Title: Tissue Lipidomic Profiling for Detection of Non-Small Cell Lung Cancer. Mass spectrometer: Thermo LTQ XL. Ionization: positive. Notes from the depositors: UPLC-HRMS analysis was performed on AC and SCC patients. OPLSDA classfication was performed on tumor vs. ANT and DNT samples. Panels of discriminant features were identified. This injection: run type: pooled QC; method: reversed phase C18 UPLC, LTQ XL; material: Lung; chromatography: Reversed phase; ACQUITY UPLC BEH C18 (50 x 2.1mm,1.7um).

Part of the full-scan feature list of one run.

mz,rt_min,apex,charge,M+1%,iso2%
283.8531,12.42,1.0e4,-,-,-
280.1618,12.44,1.2e4,-,-,-
762.5663,12.45,5.6e4,1,47,-
762.6392,12.45,5.2e4,-,-,-
59.0589,12.45,2.7e4,-,-,-
429.6350,12.45,2.3e4,-,-,-
762.5459,12.45,1.8e4,-,-,-
966.6751,12.45,1.7e4,-,-,-
190.6523,12.45,1.6e4,-,-,-
105.0416,12.45,1.2e4,-,-,-
762.6330,12.46,6.3e4,-,-,-
58.6209,12.46,1.2e4,-,-,-
1111.7388,12.46,8.7e3,-,-,-
198.9871,12.48,3.2e4,-,-,-
618.6736,12.48,1.3e4,-,-,-
69.0440,12.51,7.6e4,-,-,-
283.7560,12.51,7.0e4,-,-,-
197.1254,12.51,6.8e4,-,-,-
816.6345,12.51,4.3e4,1,25,-
198.9886,12.51,3.6e4,-,-,-
84.5168,12.51,3.3e4,-,-,-
70.9395,12.51,2.0e4,-,-,-
788.5112,12.51,1.7e4,-,-,-
198.9972,12.51,1.4e4,-,-,-
795.9470,12.51,9.5e3,-,-,-
788.5680,12.52,4.8e4,-,-,-
788.6884,12.52,3.1e4,-,-,-
788.5457,12.52,2.7e4,-,-,-
618.5787,12.52,1.9e4,-,-,-
198.9838,12.52,1.9e4,-,-,-
197.2070,12.52,1.4e4,-,-,-
54.0107,12.52,1.1e4,-,-,-
69.6406,12.52,1.0e4,-,-,-
68.7421,12.52,9.9e3,-,-,-
53.5189,12.52,7.1e3,-,-,-
789.6594,12.54,3.2e4,-,-,-
798.5878,12.54,2.9e4,-,-,-
60.0566,12.54,1.0e4,-,-,-
811.6221,12.54,9.2e3,-,-,-
822.6324,12.55,2.2e4,1,62,-
618.6610,12.55,1.8e4,-,-,-
593.5666,12.55,1.7e4,-,-,-
198.9911,12.57,4.0e4,-,-,-
273.5077,12.57,3.8e4,-,-,-
429.6265,12.57,2.4e4,-,-,-
197.1561,12.57,2.3e4,-,-,-
790.6416,12.57,2.2e4,-,-,-
1229.8111,12.57,2.0e4,-,-,-
790.5594,12.57,2.0e4,-,-,-
966.6550,12.57,1.9e4,-,-,-
315.6449,12.57,1.7e4,-,-,-
241.6663,12.57,1.5e4,-,-,-
662.5683,12.57,1.3e4,-,-,-
1229.7658,12.57,1.2e4,-,-,-
197.4069,12.57,1.2e4,-,-,-
54.0123,12.57,1.1e4,-,-,-
70.7898,12.57,1.0e4,-,-,-
54.0133,12.57,1.0e4,-,-,-
60.4176,12.57,9.9e3,-,-,-
68.7416,12.57,9.1e3,-,-,-
54.0051,12.57,8.9e3,-,-,-
66.1384,12.57,8.7e3,-,-,-
87.8481,12.58,6.1e4,-,-,-
762.6411,12.58,3.0e4,-,-,-
811.5962,12.58,1.5e4,-,-,-
811.7089,12.58,1.5e4,-,-,-
53.5181,12.58,1.2e4,-,-,-
190.9478,12.58,1.1e4,-,-,-
788.6407,12.60,9.9e4,-,-,-
592.5630,12.60,4.6e4,-,-,-
788.6693,12.60,3.9e4,-,-,-
811.6369,12.60,2.3e4,-,-,-
59.0590,12.60,2.1e4,-,-,-
759.6062,12.60,1.7e4,-,-,-
54.0153,12.60,8.0e3,-,-,-
792.6246,12.61,3.3e4,-,-,-
839.6305,12.61,2.2e4,-,-,-
788.7262,12.61,2.0e4,-,-,-
197.0464,12.63,1.5e4,-,-,-
788.6515,12.64,1.0e5,1,49,-
197.1267,12.64,6.5e4,-,-,-
788.5586,12.64,4.9e4,1,45,-
788.6799,12.64,4.7e4,1,49,-
789.5831,12.64,3.5e4,-,-,-
810.5945,12.64,3.2e4,-,-,-
811.6995,12.64,2.9e4,-,-,-
811.6092,12.64,2.0e4,-,-,-
789.6690,12.64,2.0e4,-,-,-
789.5452,12.64,1.3e4,-,-,-
1142.3663,12.64,1.3e4,-,-,-
619.5830,12.64,1.1e4,-,-,-
788.5872,12.65,8.1e4,1,52,-
838.6283,12.65,4.0e4,-,-,-
198.9936,12.65,2.9e4,-,-,-
123.0545,12.65,1.9e4,-,-,-
788.4737,12.65,1.6e4,-,-,-
118.1219,12.65,1.4e4,-,-,-
198.9982,12.65,1.3e4,-,-,-
766.5718,12.65,1.3e4,-,-,-
90.2981,12.67,9.8e4,-,-,-
